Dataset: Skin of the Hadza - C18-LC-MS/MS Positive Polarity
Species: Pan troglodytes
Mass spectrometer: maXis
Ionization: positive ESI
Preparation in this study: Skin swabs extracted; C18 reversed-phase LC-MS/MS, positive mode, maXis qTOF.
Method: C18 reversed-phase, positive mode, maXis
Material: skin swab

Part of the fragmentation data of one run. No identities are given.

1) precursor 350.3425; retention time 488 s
	95.0857 , 150
	98.9572 , 121
	125.0323 , 121
	135.1140 , 153
	141.0997 , 153
	165.1598 , 121
	178.1690 , 183
	185.1516 , 153
	186.1559 , 174
	237.2177 , 139
	296.1742 , 133
	303.3075 , 133
	304.2833 , 159
	308.3249 , 118
	308.3476 , 162
	316.3093 , 189
	335.2729 , 118
	350.3398 , 999

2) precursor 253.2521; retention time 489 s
	124.0339 , 177
	129.0908 , 151
	172.0963 , 999
	173.1033 , 344
	181.0038 , 241
	194.0791 , 215
	196.0589 , 151
	196.1090 , 211
	206.1032 , 267
	226.0738 , 164
	236.1044 , 190

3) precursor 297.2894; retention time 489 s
	83.0845 , 486
	95.0876 , 999
	103.0753 , 597
	143.9908 , 569
	153.1673 , 680
	157.1370 , 722
	176.1235 , 666
	191.1570 , 610
	194.9941 , 763
	201.0201 , 458
	219.8869 , 777
	233.9008 , 722
	234.9053 , 971
	237.0248 , 610
	252.1058 , 680
	257.2597 , 999
	257.2872 , 500
	275.2729 , 929

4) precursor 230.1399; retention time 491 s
	135.9727 , 292
	147.9470 , 205
	150.0852 , 146
	156.9901 , 254
	172.0941 , 200
	185.8967 , 356
	189.1228 , 238
	212.1321 , 178
	213.0917 , 254
	214.1407 , 292
	230.1395 , 999

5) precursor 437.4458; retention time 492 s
	155.0530 , 464
	169.9646 , 482
	222.1511 , 421
	241.1196 , 350
	264.2734 , 596
	284.0751 , 447
	287.1260 , 377
	338.1442 , 386
	365.1960 , 377
	372.2050 , 403
	375.2645 , 359
	376.3167 , 491
	389.2930 , 622
	391.3412 , 464
	410.3759 , 403
	420.3408 , 412
	421.3564 , 456
	437.4405 , 999

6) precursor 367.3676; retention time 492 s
	127.1442 , 245
	135.0031 , 259
	139.0713 , 269
	141.1068 , 303
	165.1266 , 255
	169.1284 , 250
	172.1071 , 293
	173.1023 , 307
	176.9954 , 255
	184.8884 , 456
	252.8672 , 279
	296.1264 , 250
	307.1444 , 303
	322.3492 , 279
	325.3689 , 279
	346.1279 , 240
	365.3467 , 466
	367.3714 , 999

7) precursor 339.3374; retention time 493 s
	111.1210 , 445
	131.0909 , 390
	155.0555 , 287
	170.1513 , 240
	199.1921 , 315
	201.1104 , 226
	213.1875 , 246
	215.0057 , 383
	226.2085 , 260
	240.2374 , 445
	271.1797 , 370
	281.1073 , 349
	311.3083 , 253
	321.3141 , 315
	322.0887 , 274
	337.1104 , 335
	337.1651 , 233
	339.3377 , 999

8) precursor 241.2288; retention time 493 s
	97.0970 , 327
	124.0096 , 596
	127.1477 , 471
	142.1574 , 461
	158.0839 , 471
	167.0526 , 519
	172.1072 , 442
	183.2120 , 288
	241.2258 , 999

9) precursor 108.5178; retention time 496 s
	92.1408 , 79
	98.5117 , 999
	108.5167 , 936

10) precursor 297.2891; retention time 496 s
	145.9827 , 805
	153.0666 , 805
	168.1423 , 790
	173.1469 , 746
	174.0978 , 641
	196.0424 , 567
	219.1389 , 686
	237.1628 , 582
	239.1294 , 612
	239.2381 , 924
	240.2445 , 835
	245.8974 , 626
	251.9324 , 924
	252.8737 , 597
	255.2790 , 850
	257.1534 , 761
	257.2452 , 582
	279.1375 , 999

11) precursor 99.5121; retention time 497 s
	88.0068 , 280
	89.0018 , 492
	97.0084 , 999

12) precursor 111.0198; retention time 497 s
	88.0049 , 423
	97.0119 , 711
	98.0043 , 653
	98.9632 , 451
	99.8950 , 86
	100.0144 , 711
	100.9569 , 615
	102.0365 , 423
	106.0142 , 999
	107.0183 , 346
	108.1442 , 259
	109.0217 , 941

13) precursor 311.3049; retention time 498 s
	81.0314 , 276
	105.0509 , 335
	123.0749 , 361
	124.1181 , 296
	146.0741 , 447
	153.0912 , 263
	161.0977 , 486
	162.0954 , 355
	167.1049 , 375
	177.1013 , 342
	182.1587 , 309
	184.9925 , 223
	223.1569 , 289
	226.9448 , 256
	293.0792 , 368
	294.1592 , 381
	309.2912 , 230
	311.3036 , 999

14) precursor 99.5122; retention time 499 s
	88.0105 , 770
	90.5049 , 623
	99.5112 , 999

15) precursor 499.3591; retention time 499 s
	177.1172 , 211
	184.8898 , 153
	226.2086 , 160
	242.8486 , 164
	244.8418 , 178
	284.8130 , 156
	296.1061 , 211
	314.9463 , 160
	341.1306 , 207
	342.3165 , 261
	350.8528 , 178
	388.3196 , 164
	388.8619 , 156
	395.6701 , 174
	420.2922 , 214
	428.8500 , 178
	457.0618 , 145
	499.3600 , 999

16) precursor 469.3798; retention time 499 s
	80.9474 , 179
	130.1072 , 183
	137.0344 , 227
	268.1110 , 154
	280.9042 , 260
	287.1733 , 207
	302.0750 , 191
	335.3170 , 154
	356.2997 , 179
	377.2161 , 288
	384.1442 , 195
	390.1960 , 207
	423.3629 , 162
	425.3698 , 183
	427.3239 , 142
	466.3362 , 175
	467.3632 , 503
	469.3789 , 999

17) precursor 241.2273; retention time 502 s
	98.0614 , 914
	113.1422 , 847
	134.9940 , 525
	141.9869 , 576
	142.9456 , 880
	183.2176 , 999
	198.2226 , 660
	219.0037 , 660
	225.0977 , 880

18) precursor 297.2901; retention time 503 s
	111.1169 , 206
	147.0634 , 210
	173.1339 , 178
	183.1342 , 186
	184.0906 , 210
	184.8845 , 155
	185.1089 , 174
	213.0804 , 127
	220.8731 , 151
	222.0654 , 206
	237.0466 , 127
	251.2388 , 151
	254.2859 , 123
	257.2480 , 230
	269.0691 , 202
	271.1178 , 174
	276.2718 , 166
	297.2909 , 999

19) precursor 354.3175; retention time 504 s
	101.0569 , 333
	117.0733 , 540
	141.1165 , 338
	147.0803 , 373
	151.1126 , 272
	153.1627 , 282
	155.1845 , 293
	190.0977 , 288
	204.1048 , 323
	247.2370 , 278
	282.0385 , 389
	283.1682 , 474
	309.2914 , 282
	310.3036 , 318
	313.2830 , 288
	331.3031 , 449
	337.2766 , 424
	354.3208 , 999

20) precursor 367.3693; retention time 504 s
	114.0916 , 327
	137.1300 , 327
	139.1466 , 264
	155.1226 , 253
	169.1390 , 408
	181.0148 , 304
	207.0494 , 264
	224.2395 , 396
	254.1053 , 362
	264.2285 , 299
	282.8203 , 310
	285.2784 , 362
	309.1026 , 316
	333.3142 , 258
	333.3505 , 258
	365.2286 , 321
	365.3542 , 999
	367.3742 , 655

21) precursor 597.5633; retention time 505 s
	128.1575 , 113
	177.1154 , 152
	217.1394 , 130
	267.2506 , 162
	295.2721 , 118
	341.1749 , 118
	345.2707 , 184
	350.3430 , 113
	375.2997 , 115
	429.1699 , 132
	500.2173 , 118
	505.5496 , 132
	564.6433 , 135
	579.5368 , 130
	592.0430 , 120
	595.1722 , 130
	595.9388 , 193
	597.5611 , 999

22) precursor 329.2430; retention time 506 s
	100.1078 , 454
	117.0949 , 462
	145.0811 , 413
	149.0544 , 413
	162.9066 , 429
	179.2085 , 454
	186.1899 , 520
	221.2279 , 520
	255.1277 , 446
	268.2695 , 528
	282.2839 , 999
	283.2853 , 487
	286.2780 , 454
	287.2814 , 677
	304.3012 , 471
	307.1832 , 421
	327.3916 , 446
	329.2469 , 784

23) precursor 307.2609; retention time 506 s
	98.0969 , 764
	98.9593 , 529
	113.0534 , 720
	120.0826 , 559
	175.1121 , 838
	219.1729 , 647
	225.0173 , 764
	238.0760 , 603
	239.1113 , 573
	249.1289 , 617
	250.0774 , 588
	250.1309 , 764
	289.2697 , 588
	291.0985 , 559
	291.1291 , 617
	305.1648 , 559
	305.2870 , 999
	307.2578 , 896

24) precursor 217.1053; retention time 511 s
	80.9475 , 220
	96.9230 , 21
	110.1030 , 207
	115.0495 , 144
	122.0692 , 76
	158.0960 , 237
	161.0975 , 140
	172.0816 , 203
	174.9835 , 93
	176.9536 , 186
	187.1218 , 63
	198.1166 , 110
	217.1043 , 999

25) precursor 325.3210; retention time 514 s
	181.0606 , 205
	193.8720 , 165
	207.2186 , 192
	232.8719 , 170
	233.9077 , 178
	238.2608 , 219
	242.2453 , 214
	249.2578 , 219
	267.2743 , 250
	268.2614 , 196
	280.9115 , 245
	281.8954 , 187
	285.2747 , 165
	297.1546 , 187
	304.2878 , 187
	323.2967 , 201
	323.3253 , 170
	325.3219 , 999

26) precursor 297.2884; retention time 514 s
	74.9541 , 40
	107.9667 , 548
	137.1372 , 362
	137.1581 , 105
	143.1147 , 411
	156.1770 , 403
	164.1119 , 491
	183.0538 , 210
	191.1219 , 306
	191.1493 , 290
	226.9573 , 459
	228.0008 , 177
	256.2686 , 258
	257.2434 , 387
	257.2880 , 419
	258.2520 , 274
	282.1625 , 467
	297.2902 , 999

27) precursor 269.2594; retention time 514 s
	97.1012 , 491
	110.1030 , 359
	114.0918 , 412
	124.0498 , 464
	138.1331 , 333
	165.1603 , 508
	172.0921 , 482
	186.1126 , 754
	187.0702 , 508
	205.0093 , 333
	207.1642 , 447
	208.0809 , 447
	222.1399 , 315
	223.0832 , 447
	229.1431 , 464
	229.2123 , 307
	231.1488 , 342
	269.2597 , 999

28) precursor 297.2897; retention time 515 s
	95.0819 , 36
	111.1336 , 229
	155.0507 , 260
	179.1046 , 276
	184.8913 , 229
	193.1940 , 427
	223.1451 , 62
	233.8980 , 203
	234.7502 , 297
	239.8125 , 42
	252.8781 , 182
	258.3250 , 36
	278.9118 , 26
	280.1151 , 203
	295.2787 , 224
	297.2934 , 999

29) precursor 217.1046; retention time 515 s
	80.9510 , 137
	90.9765 , 215
	131.0819 , 260
	132.1037 , 24
	158.9618 , 225
	159.1022 , 401
	172.0864 , 191
	174.1005 , 171
	185.0872 , 24
	201.1134 , 132
	213.0861 , 24
	217.1045 , 999

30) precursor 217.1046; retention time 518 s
	117.9589 , 134
	132.9858 , 311
	157.0710 , 236
	158.9716 , 349
	198.1355 , 242
	200.8679 , 27
	217.1041 , 999

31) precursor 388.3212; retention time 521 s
	113.1344 , 24
	131.0759 , 19
	136.0734 , 19
	142.0706 , 18
	149.0275 , 44
	167.0340 , 23
	184.8865 , 39
	206.8875 , 17
	279.1628 , 21
	309.3700 , 19
	330.3065 , 18
	342.3156 , 110
	343.3197 , 80
	350.6948 , 19
	353.0743 , 19
	374.9205 , 23
	386.3485 , 22
	388.3221 , 999

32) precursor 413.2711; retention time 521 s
	121.1051 , 398
	155.0516 , 338
	184.8882 , 368
	215.1792 , 360
	232.9942 , 338
	252.2023 , 428
	301.1313 , 481
	301.1577 , 353
	320.3021 , 473
	329.2395 , 330
	372.3244 , 406
	382.3444 , 421
	391.2162 , 406
	410.3690 , 759
	411.3090 , 796
	411.3454 , 804
	411.3806 , 984
	413.2677 , 999

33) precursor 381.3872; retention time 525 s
	101.0795 , 338
	120.9892 , 309
	137.1307 , 215
	139.1333 , 323
	151.1525 , 343
	158.9653 , 279
	176.0615 , 264
	180.1768 , 240
	232.1120 , 343
	239.0919 , 260
	245.0923 , 304
	246.0893 , 240
	320.3317 , 304
	321.3099 , 225
	338.3430 , 392
	367.2722 , 264
	379.3715 , 294
	381.3832 , 999

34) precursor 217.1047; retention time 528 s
	80.9478 , 92
	87.0845 , 16
	90.9732 , 130
	123.0976 , 136
	157.0682 , 174
	157.9865 , 159
	161.1358 , 159
	163.0875 , 162
	174.1513 , 111
	176.1193 , 143
	177.1207 , 209
	187.0354 , 140
	215.2286 , 197
	217.1064 , 999

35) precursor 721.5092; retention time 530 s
	87.0455 , 270
	158.9625 , 248
	200.9451 , 230
	201.8621 , 239
	212.0870 , 243
	406.3297 , 217
	420.8935 , 230
	431.0080 , 212
	495.2646 , 393
	503.7650 , 239
	521.8499 , 270
	581.4072 , 248
	607.3831 , 239
	610.0159 , 252
	677.7150 , 239
	685.4669 , 225
	719.5251 , 402
	721.5118 , 999

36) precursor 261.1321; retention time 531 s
	125.0351 , 62
	134.9991 , 107
	177.1126 , 69
	188.0807 , 87
	200.1313 , 23
	202.1531 , 9
	203.0757 , 81
	204.1338 , 83
	220.1387 , 47
	244.1463 , 29
	261.1310 , 999

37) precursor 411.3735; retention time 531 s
	161.1280 , 263
	166.1740 , 312
	177.0147 , 268
	182.8954 , 302
	216.9175 , 302
	218.9203 , 268
	276.2430 , 331
	296.2989 , 278
	338.3527 , 263
	348.3352 , 283
	350.3516 , 292
	368.3504 , 263
	376.3293 , 999
	377.3257 , 585
	378.3305 , 409
	409.3793 , 366
	409.4132 , 288
	411.3756 , 575

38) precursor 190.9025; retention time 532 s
	130.0623 , 999
	130.0907 , 909
	131.0891 , 790
	149.0962 , 566
	153.8084 , 432
	167.9676 , 596
	173.0873 , 268
	174.0854 , 745
	188.1433 , 641

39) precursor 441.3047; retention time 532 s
	152.0407 , 160
	161.0850 , 148
	176.1137 , 116
	184.8877 , 151
	185.1636 , 157
	207.2045 , 202
	224.0824 , 169
	231.2216 , 160
	273.1060 , 151
	301.0782 , 133
	328.1663 , 133
	357.3074 , 136
	389.7040 , 314
	390.7041 , 154
	399.3285 , 122
	439.3717 , 151
	439.4980 , 119
	441.2997 , 999

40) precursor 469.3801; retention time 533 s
	85.0793 , 406
	86.1001 , 234
	114.0983 , 311
	154.0625 , 258
	191.0671 , 258
	230.9828 , 220
	257.1799 , 253
	261.1519 , 239
	284.8126 , 287
	287.1747 , 258
	296.9904 , 263
	341.0179 , 287
	371.1563 , 268
	395.1575 , 229
	434.3241 , 253
	436.0578 , 258
	467.3504 , 268
	469.3743 , 999

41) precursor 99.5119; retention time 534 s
	88.0033 , 999
	97.0072 , 528

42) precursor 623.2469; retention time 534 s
	152.0774 , 554
	177.1124 , 999
	219.1725 , 698
	220.0824 , 722
	226.9604 , 626
	266.1717 , 794
	280.1158 , 602
	282.9747 , 578
	286.8104 , 565
	293.2094 , 662
	294.9312 , 686
	360.1276 , 674
	379.0110 , 626
	410.3988 , 626
	475.3148 , 662
	489.7265 , 686
	566.2850 , 554
	620.7242 , 565

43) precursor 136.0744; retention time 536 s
	117.9593 , 486
	121.0870 , 158
	125.0148 , 854
	136.0746 , 999

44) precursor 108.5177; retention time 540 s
	80.9403 , 999

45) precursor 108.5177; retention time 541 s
	107.9687 , 283
	108.0773 , 999

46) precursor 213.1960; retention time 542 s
	96.9209 , 335
	119.0587 , 365
	120.0827 , 328
	122.0822 , 388
	130.0801 , 231
	133.0928 , 440
	170.0959 , 656
	170.1931 , 552
	171.1905 , 529
	177.9147 , 373
	182.1025 , 268
	195.1265 , 425
	197.1186 , 283
	213.1966 , 999

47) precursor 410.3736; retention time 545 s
	90.9766 , 273
	127.1511 , 210
	128.9532 , 231
	150.0903 , 231
	197.1911 , 269
	226.9450 , 222
	250.1761 , 248
	258.0663 , 210
	287.9726 , 218
	318.2399 , 290
	338.3421 , 533
	350.3367 , 269
	376.3188 , 806
	380.9480 , 248
	393.3408 , 248
	408.2018 , 218
	408.3471 , 323
	410.3751 , 999

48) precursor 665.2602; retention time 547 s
	177.1120 , 337
	225.0888 , 349
	281.0977 , 355
	328.0898 , 361
	332.8193 , 397
	335.1097 , 331
	352.7997 , 391
	461.9034 , 391
	464.8650 , 331
	485.9007 , 361
	495.2184 , 337
	577.4710 , 421
	579.2427 , 566
	581.2275 , 385
	597.8282 , 397
	622.2609 , 355
	646.6392 , 355
	665.2601 , 999

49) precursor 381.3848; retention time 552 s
	91.9786 , 198
	97.0657 , 206
	97.1049 , 279
	98.9217 , 228
	107.9657 , 268
	109.0995 , 213
	128.9735 , 220
	135.1118 , 187
	184.8898 , 320
	254.2415 , 195
	318.2504 , 202
	323.3676 , 191
	337.2202 , 213
	338.3330 , 246
	338.3611 , 198
	363.3154 , 206
	379.3648 , 444
	381.3857 , 999

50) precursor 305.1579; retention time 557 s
	125.8496 , 15
	183.9933 , 55
	246.1719 , 131
	246.8461 , 15
	251.0244 , 118
	258.1620 , 140
	303.1407 , 118
	303.1817 , 279
	305.1590 , 999

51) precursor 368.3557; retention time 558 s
	148.9766 , 649
	151.1491 , 711
	184.8838 , 649
	185.1602 , 737
	189.1585 , 649
	224.2006 , 737
	251.1252 , 699
	254.1177 , 762
	255.1234 , 637
	267.2717 , 936
	277.2573 , 762
	280.3080 , 662
	320.8696 , 662
	322.7849 , 711
	324.3657 , 787
	324.8958 , 711
	366.3597 , 649
	368.3544 , 999

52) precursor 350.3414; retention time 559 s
	100.0778 , 41
	111.1147 , 39
	125.1347 , 34
	127.1510 , 39
	135.1106 , 39
	140.1120 , 34
	162.1334 , 34
	165.1625 , 39
	196.1760 , 50
	216.9174 , 66
	226.9527 , 46
	238.9112 , 46
	268.2607 , 36
	292.1337 , 37
	321.3154 , 77
	321.3719 , 40
	322.3140 , 53
	350.3417 , 999

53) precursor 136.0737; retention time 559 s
	96.0693 , 49
	117.9591 , 182
	136.0749 , 999

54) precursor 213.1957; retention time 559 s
	93.0533 , 236
	94.0673 , 514
	98.1047 , 278
	101.0788 , 30
	117.9439 , 307
	132.0510 , 30
	155.1001 , 236
	159.0871 , 278
	169.1027 , 438
	170.0854 , 367
	170.1981 , 260
	174.1136 , 230
	213.1960 , 999

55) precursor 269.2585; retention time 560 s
	101.0548 , 222
	132.9871 , 316
	135.0009 , 538
	142.0650 , 598
	172.0984 , 350
	176.1263 , 384
	184.9763 , 444
	187.1213 , 418
	197.0179 , 316
	202.9020 , 282
	209.1573 , 128
	211.1228 , 307
	226.2506 , 316
	227.2533 , 418
	239.1460 , 589
	254.1304 , 265
	267.2034 , 393
	269.2596 , 999

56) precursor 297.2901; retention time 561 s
	80.9473 , 230
	90.9746 , 195
	124.0472 , 165
	150.9389 , 217
	153.1600 , 200
	160.1597 , 169
	161.0188 , 330
	171.0083 , 204
	171.1435 , 204
	181.0789 , 174
	184.8929 , 169
	185.1656 , 161
	193.1054 , 174
	227.9642 , 187
	231.1210 , 243
	253.2279 , 152
	254.2793 , 308
	297.2916 , 999

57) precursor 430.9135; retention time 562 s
	90.9762 , 999
	155.0533 , 342
	158.9653 , 377
	182.9645 , 335
	189.0545 , 286
	207.2123 , 412
	224.0815 , 335
	226.9539 , 524
	232.9229 , 321
	234.8963 , 377
	247.9656 , 335
	295.0941 , 370
	340.0444 , 356
	371.1549 , 286
	389.3127 , 300
	428.3231 , 356
	429.1751 , 307
	429.3110 , 573

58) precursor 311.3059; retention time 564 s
	101.0608 , 391
	107.9685 , 343
	126.0905 , 343
	133.0903 , 247
	140.1567 , 367
	161.1021 , 241
	184.8951 , 295
	198.8611 , 265
	226.9537 , 379
	238.2294 , 229
	241.2462 , 229
	254.0574 , 253
	295.1351 , 331
	295.2614 , 247
	297.2119 , 271
	309.1332 , 331
	309.2885 , 602
	311.3059 , 999

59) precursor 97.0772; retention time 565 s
	80.0518 , 576
	97.0769 , 999

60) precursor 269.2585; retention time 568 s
	96.0419 , 235
	113.1378 , 357
	132.9848 , 249
	135.0031 , 325
	140.9061 , 208
	152.0498 , 226
	172.0941 , 226
	172.9872 , 321
	188.7730 , 208
	201.1385 , 212
	206.0947 , 276
	209.0278 , 235
	210.1388 , 217
	211.1227 , 534
	224.1201 , 258
	226.2473 , 258
	239.2092 , 344
	269.2598 , 999
